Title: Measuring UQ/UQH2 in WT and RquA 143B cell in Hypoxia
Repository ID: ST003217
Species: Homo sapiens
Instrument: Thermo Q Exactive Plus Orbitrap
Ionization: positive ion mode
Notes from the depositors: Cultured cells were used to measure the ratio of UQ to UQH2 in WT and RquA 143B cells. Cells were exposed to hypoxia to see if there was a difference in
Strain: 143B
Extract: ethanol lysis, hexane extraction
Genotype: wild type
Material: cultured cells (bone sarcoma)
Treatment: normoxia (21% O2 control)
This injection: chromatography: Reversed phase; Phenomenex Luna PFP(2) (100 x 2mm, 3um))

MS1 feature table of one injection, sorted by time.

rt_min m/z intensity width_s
3.84 732.902 4.8e4 3
3.84 787.492 7.3e4 2
3.84 887.562 4.5e4 3
3.84 713.504 4.3e4 7
3.84 751.559 8.4e4 12
3.84 780.051 4.7e4 6
3.84 760.213 8.5e4 2
3.85 773.593 1.0e5 3
3.85 858.614 6.8e4 1
3.85 732.773 8.7e4 8
3.85 703.828 6.8e4 2
3.85 765.540 5.9e4 3
3.85 761.819 5.7e4 1
3.86 846.621 5.3e4 2
3.86 758.798 8.8e4 4
3.86 858.603 6.5e4 3
3.86 760.047 4.6e4 1
3.87 800.552 6.4e4 6
3.87 689.487 4.9e4 5
3.87 733.450 1.0e5 4
3.87 824.619 8.7e4 1
3.87 808.464 5.5e4 3
3.88 703.482 1.1e5 1
3.88 825.615 4.7e4 1
3.88 759.207 4.5e4 1
3.88 761.039 4.1e4 1
3.89 706.432 8.4e4 3
3.89 741.558 5.3e4 1
3.89 734.300 6.3e4 5
3.89 838.635 1.2e5 2
3.89 664.529 6.9e4 7
3.89 732.341 1.7e5 5
3.89 786.367 1.6e5 11
3.89 678.536 1.3e5 4
3.89 760.217 8.6e4 5
3.89 787.302 6.8e4 1
3.89 764.612 1.2e5 4
3.89 703.321 6.4e4 4
3.89 712.505 5.0e4 1
3.89 703.380 4.6e4 2
3.89 758.282 1.4e5 26
3.89 734.457 9.4e4 3
3.89 733.290 7.1e4 4
3.90 664.541 8.9e4 1
3.90 765.533 4.5e4 2
3.90 825.603 5.1e4 3
3.90 630.626 1.1e5 2
3.91 816.702 9.4e4 18
3.91 613.622 9.1e4 1
3.91 858.603 6.3e4 2
3.91 773.592 1.5e5 14
3.91 706.284 7.1e4 5
3.92 630.620 1.3e5 1
3.92 817.590 8.7e4 8
3.92 685.436 6.2e4 3
3.92 679.546 4.9e4 1
3.92 732.284 1.7e5 77
3.92 786.298 1.4e5 22
3.92 688.495 1.4e5 13
3.92 761.362 1.1e5 9
3.92 732.209 5.7e4 4
3.92 758.350 1.6e5 5
3.92 787.372 7.4e4 1
3.92 824.612 9.0e4 4
3.92 758.206 6.5e4 3
3.94 732.902 5.3e4 1
3.94 761.038 4.7e4 2
3.94 817.578 9.2e4 2
3.94 613.610 6.8e4 1
3.94 689.485 5.8e4 3
3.94 760.356 1.4e5 1
3.95 750.559 1.5e5 8
3.95 764.606 1.2e5 1
3.95 732.774 9.7e4 6
3.95 678.530 1.2e5 6
3.95 758.798 1.1e5 10
3.95 740.523 1.1e5 2
3.95 777.563 9.9e4 20
3.96 706.282 4.8e4 1
3.96 665.530 4.2e4 7
3.96 817.577 9.8e4 2
3.96 760.808 1.3e5 7
3.97 664.529 7.9e4 5
3.97 664.441 4.5e4 1
3.97 864.652 5.4e4 2
3.97 604.609 4.7e4 2
3.97 816.573 1.7e5 20
3.98 799.592 7.5e4 1
3.98 700.571 7.2e4 3
3.98 786.902 1.3e5 9
3.98 758.855 1.3e5 10
3.98 764.612 1.2e5 2
3.98 761.820 6.4e4 11
3.98 799.580 1.0e5 4
3.98 809.428 4.3e4 7
3.98 676.497 5.3e4 1
3.99 655.564 9.9e4 3
3.99 694.568 1.0e5 9
3.99 761.874 9.2e4 15
3.99 847.619 6.2e4 3
3.99 848.611 4.6e4 2
4.00 679.534 4.9e4 3
4.00 750.567 1.3e5 2
4.00 616.633 4.7e4 3
4.00 764.598 9.8e4 3
4.00 817.590 9.3e4 5
4.00 838.635 1.5e5 13
4.00 664.534 6.1e4 1
4.00 882.606 5.3e4 2
4.01 678.534 1.0e5 2
4.01 759.288 6.3e4 3
4.01 741.537 4.7e4 1
4.01 864.650 4.6e4 1
4.01 723.557 4.2e4 3
4.01 825.610 6.8e4 11
4.01 884.607 4.3e4 2
4.01 858.603 5.9e4 11
4.02 714.509 1.4e5 7
4.02 694.570 9.8e4 6
4.02 656.567 5.5e4 5
4.02 676.492 4.3e4 1
4.02 863.637 1.4e5 15
4.03 722.563 1.7e5 16
4.03 786.296 1.3e5 2
4.03 655.567 1.2e5 7
4.03 616.625 6.1e4 2
4.03 799.578 1.1e5 3
4.03 786.366 1.1e5 2
4.03 761.358 7.5e4 4
4.03 788.899 6.6e4 4
4.03 860.616 6.0e4 10
4.03 605.551 1.1e5 3
4.03 715.516 8.2e4 5
4.03 864.644 4.7e4 2
4.03 600.611 4.5e4 1
4.04 824.617 1.3e5 11
4.04 765.528 6.0e4 1
4.04 696.495 5.6e4 3
4.04 847.615 7.0e4 8
4.04 759.863 5.0e4 1
4.04 823.615 1.0e5 9
4.04 839.544 4.4e4 2
4.05 846.609 1.2e5 13
4.05 848.617 5.0e4 5
4.05 775.602 1.7e5 14
4.05 817.585 7.2e4 5
4.06 864.655 4.8e4 5
4.06 759.288 4.3e4 1
4.06 908.631 1.3e5 2
4.06 740.517 9.3e4 2
4.07 799.580 8.8e4 4
4.07 764.524 1.3e5 3
4.07 850.630 5.0e4 6
4.07 626.589 4.9e4 4
4.08 786.296 8.6e4 3
4.08 861.642 4.1e4 6
4.08 648.491 6.2e4 2
4.09 605.539 1.4e5 5
4.10 868.634 5.0e4 1
4.10 602.591 8.1e4 11
4.10 600.608 6.7e4 17
4.10 608.577 5.0e4 15
4.10 640.641 4.3e4 16
4.11 631.363 6.0e4 1
4.11 934.642 5.1e4 2
4.11 825.598 4.3e4 2
4.11 740.534 6.4e4 2
4.11 926.659 4.4e4 1
4.12 863.651 8.9e4 2
4.12 606.557 6.9e4 3
4.12 800.562 4.9e4 1
4.12 765.521 1.0e5 9
4.13 672.514 5.1e4 2
4.13 665.447 4.3e4 1
4.14 648.484 4.1e4 5
4.14 825.559 5.5e4 1
4.14 710.600 5.4e4 2
4.14 895.656 4.9e4 3
4.14 800.543 4.6e4 1
4.14 728.587 1.1e5 1
4.14 629.618 4.2e4 2
4.14 643.456 5.0e4 1
4.14 948.641 4.9e4 1
4.15 945.624 1.1e5 1
4.15 602.470 6.9e4 1
4.15 603.459 5.5e4 2
4.16 894.652 7.6e4 3
4.16 728.561 1.1e5 2
4.16 838.616 7.0e4 1
4.16 824.589 6.0e4 1
4.16 814.550 4.1e4 4
4.16 606.543 5.6e4 1
4.16 944.700 5.0e4 2
4.17 628.605 1.5e5 12
4.17 970.707 1.4e5 2
4.17 678.559 1.1e5 2
4.17 819.630 5.1e4 2
4.17 605.552 8.2e4 1
4.17 757.565 4.1e4 1
4.17 972.732 4.1e4 2
